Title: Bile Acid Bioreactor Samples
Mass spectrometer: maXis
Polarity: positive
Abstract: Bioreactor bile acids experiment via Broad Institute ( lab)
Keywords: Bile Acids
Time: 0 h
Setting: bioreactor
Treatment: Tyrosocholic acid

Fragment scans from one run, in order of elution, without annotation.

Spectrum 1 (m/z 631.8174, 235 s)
     Mass      Int.
  116.070         5
  183.151        13
  213.122        12
  229.153        29
  230.113       100
  231.117        18
  244.128         7
  245.126        10
  254.146         5
  337.225        11
  361.176         5
  365.221        12
  366.219         7
  371.152         6
  594.319         7
  609.342         8
  622.034         6
  629.369         6

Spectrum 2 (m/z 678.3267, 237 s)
     Mass      Int.
  183.150        15
  199.071        24
  212.101        19
  213.124        60
  215.141        15
  216.098        16
  229.154       100
  230.114        20
  230.157        14
  244.126        18
  245.130        14
  326.207        18
  440.256        17
  534.219        14
  638.355        11
  647.306        12
  648.299        10
  678.327        11

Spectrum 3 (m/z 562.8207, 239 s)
     Mass      Int.
  118.086        25
  171.150        52
  199.107        77
  199.144        79
  227.101        40
  229.123        17
  230.111        49
  244.127        17
  245.115        77
  246.114        16
  261.161        37
  263.135        36
  289.155        20
  342.184        38
  344.180       100
  345.188        18
  365.217        25
  455.262        32

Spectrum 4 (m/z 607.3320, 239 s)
     Mass      Int.
  120.068         7
  183.148         6
  185.165         7
  205.119         4
  213.085        10
  213.159         6
  214.096         6
  229.153         8
  230.113       100
  231.117        12
  245.123        17
  247.113         4
  263.137         6
  331.163         4
  337.221         7
  365.218         6
  421.238         5
  507.434         4

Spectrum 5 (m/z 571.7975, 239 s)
     Mass      Int.
  171.149        82
  199.144        99
  213.086        14
  215.141        12
  217.137        14
  227.105        13
  229.153        37
  230.114       100
  231.118        18
  245.117        16
  326.172        12
  337.229        14
  344.181        34
  365.216        16
  399.206        13
  474.744        85
  475.248        46
  475.750        18

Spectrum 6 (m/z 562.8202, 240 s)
     Mass      Int.
  118.086        16
  171.149        47
  199.108        33
  199.144        32
  227.103        58
  229.118        15
  245.116        16
  292.166        18
  326.172        16
  340.693         8
  342.182        19
  344.182       100
  345.185        18
  455.265        32
  456.269        10
  472.292        15
  486.270        11
  555.330        12

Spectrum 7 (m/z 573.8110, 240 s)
     Mass      Int.
  171.149        47
  172.154         4
  199.144        37
  200.146         4
  227.104         8
  230.114        15
  344.183        12
  425.210         8
  426.218        15
  426.717        10
  474.743       100
  475.245        52
  475.747        17
  476.250         4

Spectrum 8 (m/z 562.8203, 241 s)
     Mass      Int.
  118.086        18
  171.149        54
  199.108        33
  199.144        36
  227.103        58
  229.118        15
  245.115        21
  292.166        18
  326.171        16
  342.181        22
  344.182       100
  345.185        18
  427.272         9
  455.263        34
  456.268         9
  472.291        19
  486.272        11
  555.330        11

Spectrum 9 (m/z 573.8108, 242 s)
     Mass      Int.
  171.150        66
  172.153         9
  195.111         7
  199.107         6
  199.145        54
  200.149         8
  217.135         7
  227.104        10
  229.153         6
  230.114        20
  245.121         7
  344.185        18
  345.185         7
  426.216        14
  426.717         6
  474.743       100
  475.248        46
  475.745        20

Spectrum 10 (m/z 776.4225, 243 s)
     Mass      Int.
  230.117        15
  231.121         6
  244.130         6
  245.114       100
  246.119         5
  247.114         6
  287.135         7
  331.168         8
  373.169         8
  395.262         7
  428.218         7
  583.328         6
  584.345         6
  626.353         7
  707.413         7
  708.401         9
  725.423        27
  726.424        13

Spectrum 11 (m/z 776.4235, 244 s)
     Mass      Int.
  101.071         4
  230.111         9
  245.113       100
  246.117         9
  331.160         5
  430.227         5
  583.330        13
  626.353         6
  627.348         5
  707.406         9
  708.403         4
  725.417        24
  726.429        11

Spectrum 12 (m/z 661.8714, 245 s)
     Mass      Int.
  102.056         5
  116.071         5
  213.087         5
  215.141         4
  229.154         7
  230.114        10
  231.119         6
  242.153         6
  245.114       100
  246.120        10
  342.176         4
  356.146         6
  397.245         9
  496.313        11
  497.319         7
  583.321        15
  584.325         6

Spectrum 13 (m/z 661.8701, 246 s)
     Mass      Int.
  230.113         5
  245.113       100
  246.116        12
  298.175         4
  397.246         7
  496.309        10
  497.315         5
  583.327        16

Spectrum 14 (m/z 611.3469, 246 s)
     Mass      Int.
  116.071         4
  197.128         9
  229.155         5
  245.113       100
  246.113        15
  247.114         4
  296.197        16
  455.262         4
  583.320        13

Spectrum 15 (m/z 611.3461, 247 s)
     Mass      Int.
  148.061         4
  197.129         5
  201.123         7
  245.112       100
  246.116        16
  296.198        10
  342.181         7
  355.163         7
  367.272         6
  395.266         7
  455.271         9
  583.326        14

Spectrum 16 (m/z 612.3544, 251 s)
     Mass      Int.
  171.148        29
  174.064         9
  199.107        22
  199.144       100
  200.145        12
  227.103        47
  228.106        10
  245.114        39
  247.134        10
  298.212        16
  326.168        10
  342.183        10
  344.182        95
  345.187        23
  455.262        19
  472.286         9
  583.324        42
  584.330        13

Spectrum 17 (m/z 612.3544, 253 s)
     Mass      Int.
  118.084        10
  171.150        40
  197.128        15
  199.108        31
  199.145        98
  200.145        14
  227.103        52
  229.119        10
  230.117        12
  245.114        38
  287.152        21
  296.201        17
  298.210        23
  326.170        12
  342.184        15
  344.181       100
  345.182        11
  583.320        39

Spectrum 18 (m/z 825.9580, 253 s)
     Mass      Int.
  227.105         8
  229.152        10
  230.113        15
  244.129         7
  344.182       100
  345.185         7
  346.185         8
  472.240        12
  529.299         8
  583.331        16
  608.339         7
  626.357        20
  627.355         8
  707.412        15
  708.408         8
  725.422        89
  726.427        42
  727.415         8

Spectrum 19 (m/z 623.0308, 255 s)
     Mass      Int.
  289.945         7
  331.954        11
  351.961         8
  353.956         6
  393.970        21
  413.976        14
  415.972        14
  455.989        22
  457.987         5
  475.992        20
  477.990        40
  540.006       100
  541.011        13
  558.016        31
  623.032        97

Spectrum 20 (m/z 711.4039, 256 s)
     Mass      Int.
  199.106         9
  227.103        30
  229.112         4
  242.153         6
  245.114         9
  326.181         5
  342.179         5
  344.182       100
  345.181        19
  397.246        16
  428.212         7
  455.265         6
  472.247         5
  496.314        24
  497.322         9
  583.323        18

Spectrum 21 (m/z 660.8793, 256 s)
     Mass      Int.
  197.127        16
  199.104        10
  227.099        45
  228.099         8
  229.118        15
  229.157        12
  245.120        12
  247.129        15
  296.195        43
  341.181        11
  344.181       100
  345.181        26
  395.268        26
  454.235        12
  455.270        17
  492.317         9
  583.317        39
  602.019        11

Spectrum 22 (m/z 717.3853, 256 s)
     Mass      Int.
  169.135        11
  245.114       100
  246.115        20
  310.134         8
  342.177         8
  344.182        18
  381.210        10
  381.238         7
  409.205        26
  410.217         8
  480.285        11
  496.315         9
  508.274        30
  509.278        18
  583.317        49
  584.331        20
  607.342        23
  608.351        26

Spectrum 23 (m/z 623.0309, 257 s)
     Mass      Int.
  287.947         6
  289.944         7
  331.954        11
  333.950         4
  351.962         9
  353.956         5
  393.971        19
  413.977        14
  415.974        12
  455.989        22
  457.984         6
  475.995        21
  477.989        40
  478.985         4
  540.005        93
  541.009        14
  558.017        29
  623.031       100

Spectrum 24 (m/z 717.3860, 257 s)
     Mass      Int.
  245.113       100
  246.118        12
  342.176         5
  381.216         5
  409.209        23
  472.283         4
  480.281         7
  508.276        41
  509.281         8
  583.322        30
  584.327        13
  607.345        17
  608.354         8
  683.395         5

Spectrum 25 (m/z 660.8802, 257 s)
     Mass      Int.
  197.126        15
  199.108        13
  227.106        42
  229.123         8
  229.159        13
  230.115        12
  242.147         9
  244.130         7
  247.122         7
  271.131         6
  296.197        19
  302.153         8
  326.169         6
  342.183         7
  344.183       100
  345.186        17
  395.262        25
  583.312        16

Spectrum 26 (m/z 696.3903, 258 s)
     Mass      Int.
  155.115         7
  183.116         6
  200.140        25
  215.141         8
  228.133         9
  230.113         9
  242.152         7
  245.113       100
  246.114         6
  263.133         6
  312.199         5
  342.173         7
  427.274         6
  455.272         8
  456.271         6
  472.292        11
  583.319        12
  584.322         7

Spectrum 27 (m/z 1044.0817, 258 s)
     Mass      Int.
  245.114       100
  246.118        12
  247.130         5
  373.172        20
  455.258         5
  583.323         7
  700.586         4
  827.427        29
  828.421        14
  829.430        10
  926.493        10

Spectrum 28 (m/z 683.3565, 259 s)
     Mass      Int.
  169.023         6
  197.137         7
  199.143        10
  200.142        11
  229.152        20
  230.114       100
  231.121        18
  232.120         6
  245.115        15
  263.140         8
  284.077         7
  332.150         6
  344.182        13
  355.187        10
  360.184        36
  391.232         6
  411.203         6
  679.353         6

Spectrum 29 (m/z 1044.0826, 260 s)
     Mass      Int.
  245.113       100
  246.116        14
  373.174        12
  583.323        10
  827.430        32
  828.434        16
  829.425         4

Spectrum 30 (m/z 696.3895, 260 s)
     Mass      Int.
  200.140        31
  228.135        20
  230.111         5
  245.114       100
  246.115        12
  247.118         4
  308.198         6
  342.179        10
  343.182         5
  356.151         4
  373.191         4
  455.261         6
  583.323        25
  584.322         6

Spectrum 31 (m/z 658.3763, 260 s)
     Mass      Int.
  148.060         7
  195.111         6
  211.144         7
  227.108        11
  229.120         5
  245.114       100
  246.115        19
  247.125         7
  296.192        10
  342.180         7
  344.182        24
  345.184        12
  355.167         6
  358.215         6
  395.268        14
  455.268         8
  583.317        21
  584.323         8

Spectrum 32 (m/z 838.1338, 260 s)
     Mass      Int.
  229.157         5
  245.111       100
  246.117        10
  343.184         6
  355.160         5
  357.216         5
  373.185         8
  453.246         6
  455.263        12
  545.761         5
  583.326        12
  644.018         8
  653.365        18
  654.366        10
  751.392         5
  827.470         7
  828.442         4
  829.455         6

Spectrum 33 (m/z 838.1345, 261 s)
     Mass      Int.
  226.115         4
  230.109         5
  245.113       100
  246.115        10
  455.266         9
  583.324        19
  584.323        10
  653.363        17
  654.359         5
  682.395         5
  827.438         7
  828.419         4

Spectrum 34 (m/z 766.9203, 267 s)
     Mass      Int.
  227.104        13
  296.196         6
  310.140         7
  326.168         5
  344.180       100
  345.182        19
  381.223        14
  409.207        38
  410.218         8
  455.267         5
  480.274        18
  508.275        78
  509.277        17
  583.323        37
  584.322        11
  607.347        52
  608.349        17
  609.348         6

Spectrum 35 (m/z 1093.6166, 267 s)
     Mass      Int.
  344.181       100
  345.182        32
  469.177         5
  471.009         5
  472.238        20
  535.303         5
  583.318         4
  827.419         5
  865.478         5
  866.516         5
  926.501        51
  927.498        12
  928.198         5
  928.516         7
 1025.574         9
 1077.408         6

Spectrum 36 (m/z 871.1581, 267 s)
     Mass      Int.
  227.102        13
  296.198         6
  326.167         5
  340.163         5
  344.180       100
  345.182        15
  396.220         6
  453.247         9
  472.245         7
  583.318        35
  584.316         7
  639.346         5
  653.360        34
  654.357        16
  669.417         6
  682.391         8
  850.522         6
  869.081         8

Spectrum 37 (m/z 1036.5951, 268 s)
     Mass      Int.
  193.136         5
  212.105         6
  214.156         6
  230.119         6
  326.203         7
  344.185       100
  345.182        15
  431.221         6
  484.270         6
  585.328         8
  693.301         6
  926.507        17
  927.502        11
  928.484         7

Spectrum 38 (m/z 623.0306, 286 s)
     Mass      Int.
  269.939         4
  331.955        11
  351.959         6
  353.956         6
  391.975         4
  393.972        20
  395.964         4
  413.978        13
  415.970        17
  455.987        16
  457.987         8
  475.994        22
  477.988        36
  540.007        94
  541.009        11
  558.017        33
  623.032       100

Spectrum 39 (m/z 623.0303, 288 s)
     Mass      Int.
  269.937         4
  289.943         7
  291.938         5
  331.953         8
  351.960         5
  353.956         5
  393.969        20
  413.976        10
  415.972        12
  455.989        17
  457.985         6
  475.994        18
  477.990        36
  478.989         4
  540.007        85
  541.008        11
  558.016        25
  623.032       100

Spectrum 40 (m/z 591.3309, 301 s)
     Mass      Int.
  136.076         7
  182.083        43
  213.167         5
  264.124         7
  319.243         7
  337.253        39
  338.251        12
  355.264         5
  518.326       100
  519.331        33
  520.349         7
  536.338        39
  537.342        14
  538.338         4
  554.349        14
  555.346         6
  572.355         6

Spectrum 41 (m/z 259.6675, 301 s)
     Mass      Int.
   91.055        38
  105.071        16
  117.069         8
  119.047        26
  119.085        10
  136.076       100
  137.078         9
  143.084        22
  145.102        11
  147.044        10
  157.103        12
  158.114         8
  161.132        13
  165.057         9
  183.113        12
  213.167        15
  225.163         8
  253.192        14

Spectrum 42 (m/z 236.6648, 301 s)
     Mass      Int.
  108.077         5
  121.092         5
  136.112        14
  148.075        18
  150.128         8
  178.122       100
  179.127         8

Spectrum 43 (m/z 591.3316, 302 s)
     Mass      Int.
  136.075         9
  165.054        10
  182.081        34
  183.084         6
  209.129         5
  319.243         8
  320.251         5
  337.253        46
  338.252        15
  518.325       100
  519.331        37
  520.341         6
  536.335        52
  537.335         9
  538.340         5
  554.351        11
  555.353         5
  572.357        10

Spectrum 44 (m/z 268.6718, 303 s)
     Mass      Int.
   91.051        13
   92.060         5
  119.050        13
  120.054         6
  123.047         9
  136.076       100
  137.083         8
  145.103         6
  157.106         5
  161.132         8
  182.084         6
  184.119         6
  186.141         6
  199.148        10
  211.149         6
  237.163         9
  253.196        10
  254.203         6

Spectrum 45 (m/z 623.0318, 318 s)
     Mass      Int.
  287.949         5
  289.944         6
  291.940         5
  331.956        11
  351.960         6
  353.957         7
  373.968         4
  393.971        19
  413.977        13
  415.974        15
  455.988        19
  457.982         8
  475.993        21
  477.989        34
  540.008       100
  541.007        15
  558.018        30
  623.032        91

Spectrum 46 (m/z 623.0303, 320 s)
     Mass      Int.
  269.936         4
  287.949         5
  289.942         7
  329.957         5
  331.955         8
  351.960         8
  373.962         4
  393.972        20
  413.979        13
  415.974        14
  455.986        19
  457.986         5
  475.996        17
  477.991        40
  540.006       100
  541.009        13
  558.017        33
  623.032        97

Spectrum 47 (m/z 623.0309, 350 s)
     Mass      Int.
  125.992         5
  269.938         6
  289.942         7
  290.927         6
  331.954        11
  351.964         7
  353.958         5
  393.973        19
  413.975        13
  415.972        12
  455.988        17
  457.983         6
  475.994        16
  477.990        38
  540.005       100
  541.011         8
  558.017        32
  623.032        99

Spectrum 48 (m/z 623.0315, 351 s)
     Mass      Int.
  331.954        10
  333.947         5
  351.961         8
  352.945         4
  373.964         5
  393.972        24
  395.968         5
  413.977        15
  415.974        14
  455.987        21
  457.982         7
  475.994        20
  477.990        43
  478.990         6
  540.007       100
  541.011        12
  558.016        28
  623.034       100

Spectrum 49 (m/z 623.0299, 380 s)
     Mass      Int.
  287.949         5
  289.942         7
  331.954         9
  351.960         7
  393.970        28
  395.966         5
  413.977        15
  415.976        16
  455.986        14
  457.988         7
  475.995        23
  477.990        39
  478.993         5
  540.006        93
  541.011        13
  558.017        26
  602.031         5
  623.033       100

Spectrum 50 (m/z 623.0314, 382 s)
     Mass      Int.
  269.935         6
  289.944         6
  331.955        12
  351.961         9
  352.943         6
  353.957         5
  373.961         5
  393.971        24
  413.973        12
  415.974        15
  455.986        17
  457.988         5
  475.992        18
  477.989        37
  540.005       100
  541.008        15
  558.018        30
  623.033        90

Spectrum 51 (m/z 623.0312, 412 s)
     Mass      Int.
  125.990         5
  289.944         5
  331.956        11
  333.952         5
  351.960         6
  393.970        21
  413.979        11
  415.971        15
  455.989        17
  457.985         9
  475.992        19
  477.991        43
  478.983         5
  540.006       100
  541.011        10
  558.018        32
  559.028         5
  623.031        99

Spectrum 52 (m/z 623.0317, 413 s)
     Mass      Int.
  269.941         4
  289.944         7
  291.940         4
  331.958        10
  351.964         7
  393.970        19
  395.967         4
  413.979        14
  415.971         9
  455.988        19
  457.985         5
  475.993        18
  477.988        33
  540.006        92
  541.014        14
  558.018        26
  559.020         5
  623.033       100

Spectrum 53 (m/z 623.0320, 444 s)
     Mass      Int.
  289.944         5
  290.925         5
  331.954        12
  351.957        10
  353.952         6
  393.971        22
  413.976        13
  415.975        17
  455.987        17
  457.982         5
  475.993        21
  477.990        38
  478.982         6
  540.005        96
  541.005        11
  558.015        34
  559.016         5
  623.029       100

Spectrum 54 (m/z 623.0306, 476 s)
     Mass      Int.
  289.942         5
  290.927         5
  329.962         5
  331.956        10
  351.960         9
  353.956         9
  393.973        19
  413.978        15
  415.973        16
  455.985        25
  457.978         5
  475.994        18
  477.990        47
  478.987         4
  540.005        91
  541.008        14
  558.016        35
  623.032       100

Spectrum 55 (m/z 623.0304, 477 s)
     Mass      Int.
  287.949         7
  289.943         9
  331.954        15
  351.964         9
  353.957         5
  393.970        20
  395.970         6
  413.976        13
  415.973        15
  455.986        25
  457.980         6
  475.992        19
  477.992        32
  540.007       100
  541.013        16
  558.015        36
  559.017         7
  623.031        83

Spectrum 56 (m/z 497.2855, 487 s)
     Mass      Int.
  151.008         6
  191.085         6
  250.866         5
  497.285       100

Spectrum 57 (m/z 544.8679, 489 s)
     Mass      Int.
  133.090         7
  144.068         8
  239.236         6
  283.260       100
  284.267        15
  288.044         5
  506.234         6

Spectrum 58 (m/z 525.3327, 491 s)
     Mass      Int.
  133.084         3
  177.111         3
  194.064         3
  221.135         3
  283.167         3
  283.264        68
  284.267        13
  329.178         3
  377.219         4
  443.272         3
  525.331       100

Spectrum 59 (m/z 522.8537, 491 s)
     Mass      Int.
  110.105         5
  128.949         4
  184.884         5
  221.139         4
  262.181         5
  283.264       100
  284.268        18
  333.186         5
  353.268         5
  365.208         4
  377.213         4
  421.233         6
  464.254         5

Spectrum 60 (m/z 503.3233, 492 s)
     Mass      Int.
  109.108         6
  133.087        14
  134.091         4
  283.264       100
  284.268         8
  322.004         5
  353.166         4
  421.229         5
  503.318        18

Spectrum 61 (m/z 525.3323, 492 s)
     Mass      Int.
  128.960         3
  181.136         3
  283.261        59
  284.267        11
  285.266         4
  445.786         3
  525.333       100

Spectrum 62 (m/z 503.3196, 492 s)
     Mass      Int.
   89.061         5
  177.113         8
  283.262       100
  284.268        16
  501.372         5
  503.320        63

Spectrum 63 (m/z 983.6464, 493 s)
     Mass      Int.
  283.260        12
  284.270        11
  327.292         7
  353.266         5
  983.651       100

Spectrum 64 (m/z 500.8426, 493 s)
     Mass      Int.
  111.117         4
  123.114         7
  137.134         6
  177.118         7
  283.264       100
  284.266        24
  285.279         6
  333.192         5
  377.219         6
  437.234         5

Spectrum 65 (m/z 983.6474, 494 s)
     Mass      Int.
  283.279         3
  385.214         4
  848.262         3
  979.698         3
  983.646       100

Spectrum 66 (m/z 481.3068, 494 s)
     Mass      Int.
  133.086         7
  188.102         5
  283.264       100
  284.265        15
  394.035         4
  481.314         9

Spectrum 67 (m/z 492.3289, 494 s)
     Mass      Int.
   94.072         4
  133.085         8
  149.095         5
  162.054         5
  239.231         6
  283.261       100
  284.266        23

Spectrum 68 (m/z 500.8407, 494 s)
     Mass      Int.
  133.086        14
  166.085         6
  177.109         6
  239.232         5
  283.218         6
  283.265       100
  284.269        28
  304.987         4
  377.215         5
  422.249         5
  481.243         4
  498.280         5
  499.291         6

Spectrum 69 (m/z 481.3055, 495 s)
     Mass      Int.
  133.086         6
  177.113         4
  221.152         2
  283.263        54
  284.266         7
  481.307       100

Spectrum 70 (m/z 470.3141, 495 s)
     Mass      Int.
   95.086         4
  133.087         6
  179.187         5
  221.905         5
  283.263       100
  284.265        15
  289.160         6

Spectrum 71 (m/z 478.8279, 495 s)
     Mass      Int.
   85.102         5
  177.110         9
  184.878         5
  218.099         6
  227.204         5
  239.240         7
  251.051         9
  265.169         5
  283.267       100
  284.265        15
  285.254         5
  376.055         6
  471.289         4

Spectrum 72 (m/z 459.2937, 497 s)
     Mass      Int.
  151.150         4
  177.111         6
  177.970         4
  283.262       100
  284.265        14
  457.357         8
  459.300        43

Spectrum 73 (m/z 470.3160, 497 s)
     Mass      Int.
  109.100         6
  134.093         5
  164.930         5
  165.081         5
  177.111         5
  181.120        11
  191.182         6
  221.136         6
  221.227         8
  223.063         6
  283.264       100
  284.264         9
  463.250         5

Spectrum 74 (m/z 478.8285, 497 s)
     Mass      Int.
  111.054         5
  133.084        10
  177.105         5
  188.104         5
  254.876         5
  262.120         5
  283.263       100
  284.264        17
  363.155         5
  364.153         6
